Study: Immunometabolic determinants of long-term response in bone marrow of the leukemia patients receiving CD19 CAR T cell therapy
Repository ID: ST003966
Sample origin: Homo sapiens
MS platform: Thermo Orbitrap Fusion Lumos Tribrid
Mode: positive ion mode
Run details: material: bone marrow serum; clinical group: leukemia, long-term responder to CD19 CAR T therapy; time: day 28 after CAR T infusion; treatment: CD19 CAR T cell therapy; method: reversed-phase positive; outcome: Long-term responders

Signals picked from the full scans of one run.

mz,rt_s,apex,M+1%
251.6075,327,1.6e6,21
502.2078,327,1.4e6,-
128.9507,327,1.3e6,-
116.9661,327,1.2e6,-
487.1716,327,1.2e6,21
232.1545,327,7.0e5,-
186.0762,327,6.9e5,-
330.1535,329,1.5e6,31
309.6767,329,1.3e6,35
158.0029,330,2.8e6,-
125.9862,330,1.6e6,-
130.9664,330,8.0e5,-
149.9665,330,1.1e6,-
379.7113,330,1.1e6,44
568.1486,331,3.2e6,21
445.1499,331,1.5e6,23
369.1338,331,1.2e6,-
263.5732,331,8.0e5,-
470.1814,331,7.7e5,-
315.5419,331,7.6e5,-
125.9862,332,1.5e6,-
116.9661,332,9.7e5,-
336.5528,332,8.1e5,38
530.2138,333,5.3e6,22
232.1545,333,4.0e6,11
206.0815,333,3.4e6,18
610.1705,333,3.1e6,24
169.0971,333,1.5e6,-
256.6054,333,1.2e6,22
126.1364,333,9.9e5,-
373.1288,334,9.7e5,-
181.0721,334,1.2e6,-
396.9705,334,9.7e5,54
397.2211,334,9.7e5,-
130.0079,335,1.2e6,-
128.9507,335,1.0e6,-
531.4709,335,8.2e5,-
531.7217,335,7.1e5,33
243.1830,336,8.2e5,-
162.9981,337,3.5e6,-
217.1048,337,3.2e6,7
240.1807,337,1.6e6,11
173.1285,337,1.2e6,-
277.1295,337,7.8e5,-
130.9664,337,7.1e5,-
477.0677,338,4.3e6,17
302.1963,338,3.9e6,16
360.5036,338,3.0e6,30
317.5403,338,2.8e6,30
553.0839,338,2.0e6,21
738.0101,338,1.8e6,47
506.7197,338,1.4e6,57
618.1085,338,1.1e6,23
146.1176,338,1.1e6,-
317.4852,338,1.0e6,21
350.5244,338,1.0e6,-
707.0464,338,9.1e5,-
361.5021,338,8.3e5,25
365.0008,338,7.8e5,63
582.1645,338,5.5e6,22
459.1656,338,1.6e6,24
322.5497,338,8.2e5,-
484.1971,338,8.0e5,-
383.1494,339,1.8e6,-
270.5811,339,8.9e5,-
603.7882,339,1.4e6,-
603.6214,339,1.2e6,88
603.4540,339,7.5e5,-
463.2041,339,7.3e5,44
724.3440,339,7.1e5,-
653.1474,340,3.9e6,29
733.1040,340,2.4e6,27
328.0760,340,1.2e6,29
678.0492,341,1.4e6,31
669.0352,341,7.2e5,-
502.1715,342,3.6e6,21
461.1450,342,2.3e6,16
308.6871,342,2.0e6,25
224.1647,342,1.5e6,15
128.9507,342,1.1e6,-
481.1169,342,1.1e6,16
437.7362,342,1.0e6,-
398.6829,342,9.7e5,-
122.0965,342,8.0e5,-
464.2124,342,1.5e6,68
195.1227,343,3.8e6,-
243.1830,343,3.4e6,28
660.0391,343,2.4e6,26
327.5384,343,1.2e6,27
589.0772,343,9.4e5,-
485.3582,343,8.7e5,-
654.0699,343,8.4e5,-
953.5750,343,7.5e5,-
558.1471,344,4.8e6,22
580.0822,344,4.8e6,27
518.1549,344,2.5e6,25
287.5603,344,1.7e6,32
638.1040,344,1.6e6,27
1231.2357,344,1.5e6,51
118.0651,344,9.1e5,-
399.0968,344,8.8e5,-
635.0959,344,8.2e5,-
169.0971,344,6.8e5,-
554.0693,345,9.1e5,29
457.5718,345,7.4e5,-
944.3580,346,4.0e6,55
472.6828,346,1.8e6,-
626.3262,346,1.4e6,76
492.0167,346,1.2e6,20
126.1364,346,1.1e6,-
476.0517,346,1.1e6,-
376.1984,346,1.1e6,-
552.9865,346,8.9e5,27
945.0794,346,7.7e5,-
820.2116,346,3.8e6,36
130.0651,346,3.8e6,6
929.1124,346,3.7e6,29
143.0729,346,3.7e6,9
969.0582,346,3.2e6,53
470.2472,346,2.7e6,-
1111.2205,346,2.6e6,61
117.0572,346,2.4e6,-
142.0651,346,2.2e6,-
469.9961,346,2.1e6,53
747.2183,346,1.9e6,31
160.0756,346,1.7e6,-
178.2898,346,1.6e6,-
256.0520,346,1.6e6,-
211.0648,346,1.5e6,-
206.0943,346,1.4e6,-
960.0428,346,1.0e6,71
1360.1930,346,9.1e5,-
227.0469,346,8.0e5,-
376.3992,346,7.6e5,-
889.1013,346,7.1e5,35
989.2265,347,3.2e6,50
497.9861,347,2.8e6,25
331.0707,347,2.7e6,-
473.0430,347,2.1e6,28
126.0120,347,1.9e6,-
270.0655,347,1.5e6,-
507.9885,347,1.3e6,23
1113.0998,347,1.1e6,55
1091.1640,347,1.1e6,31
332.1088,347,1.0e6,-
931.0963,347,1.0e6,26
515.0008,347,9.2e5,-
221.1699,347,8.9e5,-
557.0544,347,7.3e5,-
166.0433,347,7.3e5,-
699.5734,347,7.1e5,-
312.0763,347,2.2e6,-
511.0910,347,1.8e6,18
178.2872,347,1.1e6,-
964.1523,347,1.1e6,-
514.0013,347,1.0e6,-
346.2224,347,9.0e5,-
524.9917,347,8.7e5,25
367.1498,347,8.4e5,-
498.0339,347,6.9e5,-
185.1286,348,2.8e6,-
126.0913,348,1.0e6,-
319.0801,348,7.7e5,-
140.9820,350,1.5e6,9
130.0079,350,1.1e6,-
126.1364,351,1.0e6,-
580.7128,351,7.4e5,-
890.2279,351,7.2e5,-
181.0721,352,4.8e6,6
305.5748,352,1.8e6,26
128.9507,352,1.2e6,-
130.0080,352,1.2e6,-
610.1417,352,1.1e6,23
217.9596,352,7.8e5,-
690.0986,352,6.8e5,33
503.1556,353,9.3e5,23
448.1499,354,9.7e5,16
188.0918,354,1.8e6,-
307.1404,355,3.3e6,14
475.1606,355,7.9e5,-
239.1492,355,3.9e6,10
113.9637,355,2.2e6,-
261.1311,355,1.8e6,9
284.2070,355,1.4e6,14
532.2326,355,1.1e6,57
143.0395,355,1.0e6,-
357.0864,355,1.0e6,-
338.1348,356,2.2e6,18
293.1913,356,1.0e6,22
793.3672,356,7.9e5,57
520.1709,356,1.1e6,-
128.9510,356,1.0e6,-
208.1163,356,9.9e5,-
637.4784,356,8.9e5,-
207.1130,356,7.3e5,-
607.8061,357,1.1e6,83
637.6793,357,8.6e5,-
126.1364,357,8.3e5,-
316.2124,357,7.2e5,-
577.5164,358,4.3e6,-
